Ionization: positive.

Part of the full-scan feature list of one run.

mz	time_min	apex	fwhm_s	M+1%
297.076	6.50	2.3e1	10	-
177.051	6.50	1.5e1	7	-
128.033	6.50	8.1e0	11	-
126.971	6.51	1.7e1	10	-
102.008	6.51	1.0e1	5	-
266.891	6.51	9.8e0	10	-
108.959	6.53	2.9e1	17	-
893.208	6.55	1.4e1	5	-
409.744	6.55	5.1e0	8	-
109.965	6.56	1.7e1	14	-
773.261	6.56	1.7e1	13	-
595.156	6.56	1.7e1	6	-
267.893	6.56	1.6e1	9	-
161.970	6.56	1.4e1	24	-
849.201	6.56	9.1e0	8	-
184.924	6.58	2.9e1	37	-
809.305	6.58	2.5e1	5	-
181.925	6.58	1.9e1	17	-
189.926	6.58	1.9e1	22	-
391.277	6.58	1.7e1	12	-
401.078	6.58	1.2e1	7	-
202.421	6.58	4.1e0	23	-
400.076	6.60	2.2e1	8	-
116.968	6.60	2.0e1	6	-
135.927	6.60	9.1e0	10	-
406.583	6.60	8.1e0	6	-
103.961	6.62	1.4e1	19	-
118.958	6.63	1.2e1	33	-
100.380	6.63	5.1e0	9	-
153.960	6.65	2.0e1	9	-
118.962	6.65	9.1e0	10	-
100.959	6.67	2.8e1	17	-
174.957	6.67	1.1e1	10	-
261.865	6.67	8.1e0	11	-
245.884	6.68	1.2e1	9	-
183.927	6.70	1.2e1	9	-
108.906	6.70	6.1e0	8	-
142.989	6.72	2.3e1	9	-
111.518	6.72	2.0e1	9	-
111.969	6.72	1.0e1	11	-
100.103	6.72	6.6e0	9	-
130.966	6.73	3.0e1	27	-
144.988	6.73	6.1e0	6	-
119.956	6.75	2.4e1	12	-
153.957	6.75	2.3e1	8	-
185.987	6.75	1.9e1	20	-
155.970	6.75	1.3e1	24	-
126.965	6.77	1.7e1	19	-
601.186	6.77	1.0e1	5	-
110.957	6.77	8.4e0	12	-
517.167	6.79	3.1e1	9	-
243.880	6.79	2.2e1	10	-
302.855	6.80	1.7e1	13	-
535.175	6.80	1.5e1	9	-
106.906	6.80	7.1e0	12	-
298.084	6.80	6.1e0	4	-
202.421	6.82	4.1e0	23	-
100.642	6.82	4.1e0	11	-
112.956	6.84	2.6e1	29	-
188.974	6.84	1.2e1	8	-
181.924	6.85	2.2e1	26	-
171.149	6.85	8.1e0	11	-
157.999	6.87	2.0e1	10	-
110.975	6.87	1.2e1	15	-
149.020	6.87	7.1e0	11	-
179.991	6.87	5.5e0	14	-
124.960	6.89	2.1e1	6	-
252.852	6.89	9.1e0	17	-
185.923	6.92	2.3e1	15	-
153.125	6.94	1.8e1	14	-
391.281	6.94	1.4e1	18	-
291.079	6.94	1.2e1	5	-
111.968	6.94	1.2e1	6	-
127.037	6.94	7.1e0	7	-
171.141	6.96	1.4e1	4	-
290.086	6.96	8.1e0	6	-
101.067	6.97	1.6e1	9	-
250.868	6.97	1.1e1	7	-
145.120	6.97	1.1e1	5	-
128.027	6.97	9.1e0	9	-
444.747	6.97	7.1e0	12	-
178.992	6.99	2.2e1	8	-
254.853	6.99	6.1e0	10	-
153.961	7.01	2.0e1	21	-
159.962	7.01	1.6e1	6	-
189.932	7.01	1.2e1	8	-
133.928	7.01	7.1e0	5	-
147.928	7.02	1.6e1	8	-
223.985	7.02	1.0e1	9	-
144.963	7.02	1.0e1	6	-
142.991	7.04	2.4e1	7	-
100.358	7.04	1.2e1	9	-
296.874	7.04	9.1e0	6	-
374.843	7.04	4.1e0	8	-
149.933	7.06	1.9e1	31	-
298.855	7.06	1.4e1	10	-
391.281	7.06	1.4e1	18	-
101.095	7.06	9.8e0	7	-
108.904	7.06	9.0e0	6	-
100.364	7.06	5.8e0	10	-
109.513	7.07	9.1e0	19	-
291.884	7.09	1.5e1	9	-
245.877	7.09	1.4e1	8	-
133.935	7.09	7.1e0	8	-
244.880	7.11	8.1e0	11	-
151.983	7.13	6.1e0	10	-
109.967	7.14	2.1e1	36	-
124.956	7.14	1.3e1	11	-
112.514	7.14	1.0e1	10	-
101.074	7.14	9.3e0	9	-
165.984	7.14	7.2e0	8	-
141.984	7.16	2.1e1	9	-
146.957	7.16	1.1e1	36	-
154.998	7.16	1.1e1	7	-
181.926	7.18	2.6e1	10	-
183.923	7.18	1.5e1	18	-
126.968	7.18	1.5e1	21	-
163.040	7.19	2.4e1	4	-
185.984	7.19	1.8e1	24	-
153.125	7.19	1.3e1	12	-
299.870	7.19	1.2e1	4	-
100.312	7.19	5.1e0	7	-
111.520	7.21	1.7e1	14	-
106.908	7.21	1.3e1	13	-
102.009	7.21	1.1e1	7	-
100.624	7.23	7.1e0	8	-
112.956	7.24	2.5e1	22	-
161.966	7.24	1.5e1	9	-
441.765	7.24	8.5e0	11	-
195.911	7.24	8.1e0	18	-
281.050	7.26	1.8e1	7	-
102.507	7.26	1.6e1	12	-
171.146	7.26	1.0e1	8	-
295.884	7.26	9.1e0	10	-
109.969	7.28	1.9e1	10	-
124.961	7.28	1.4e1	16	-
182.958	7.30	3.0e1	6	-
178.991	7.30	2.9e1	12	-
313.902	7.30	1.4e1	19	-
179.068	7.30	9.1e0	23	-
111.969	7.30	8.1e0	6	-
149.019	7.30	6.7e0	9	-
100.875	7.30	6.1e0	8	-
100.958	7.31	3.1e1	7	-
108.961	7.31	3.0e1	112	-
110.978	7.31	1.2e1	13	-
285.840	7.31	8.1e0	10	-
300.858	7.35	1.8e1	8	-
391.274	7.35	1.5e1	12	-
190.915	7.35	8.1e0	6	-
110.959	7.35	7.6e0	11	-
106.515	7.35	5.1e0	5	-
243.881	7.36	2.8e1	9	-
297.084	7.36	2.2e1	24	-
299.080	7.36	5.1e0	8	-
195.917	7.38	1.0e1	12	-
135.970	7.40	3.0e1	66	-
250.865	7.40	1.3e1	11	-
111.965	7.40	8.2e0	8	-
142.988	7.41	3.2e1	13	-
146.953	7.41	8.1e0	12	-
116.969	7.43	1.7e1	18	-
102.503	7.43	1.5e1	5	-
275.886	7.43	8.1e0	12	-
158.001	7.45	1.8e1	48	-
159.965	7.45	1.6e1	22	-
111.517	7.45	1.0e1	16	-
155.976	7.47	1.4e1	10	-
110.976	7.47	1.0e1	5	-
116.946	7.47	6.1e0	9	-
128.031	7.48	1.0e1	20	-
183.962	7.48	8.1e0	9	-
306.883	7.50	1.5e1	12	-
189.925	7.50	1.3e1	20	-
110.954	7.50	1.2e1	8	-
185.923	7.52	2.9e1	15	-
281.049	7.52	1.6e1	10	-
165.980	7.52	8.1e0	9	-
283.847	7.52	7.1e0	9	-
178.987	7.53	2.6e1	16	-
124.960	7.53	1.4e1	8	-
100.066	7.53	1.0e1	8	-
179.064	7.53	8.1e0	10	-
121.956	7.53	5.1e0	10	-
116.963	7.57	2.7e1	5	-
100.450	7.57	7.1e0	8	-
177.050	7.57	4.1e0	8	-
163.966	7.58	4.3e0	6	-
183.925	7.60	1.4e1	16	-
126.963	7.64	2.4e1	9	-
118.962	7.64	1.0e1	6	-
243.879	7.65	3.1e1	10	-
100.959	7.65	2.4e1	21	-
124.957	7.65	1.7e1	8	-
245.878	7.67	1.8e1	6	-
304.845	7.67	1.5e1	9	-
201.002	7.67	8.7e0	12	-
448.787	7.67	5.1e0	6	-
195.994	7.67	4.1e0	8	-
109.969	7.69	2.4e1	18	-
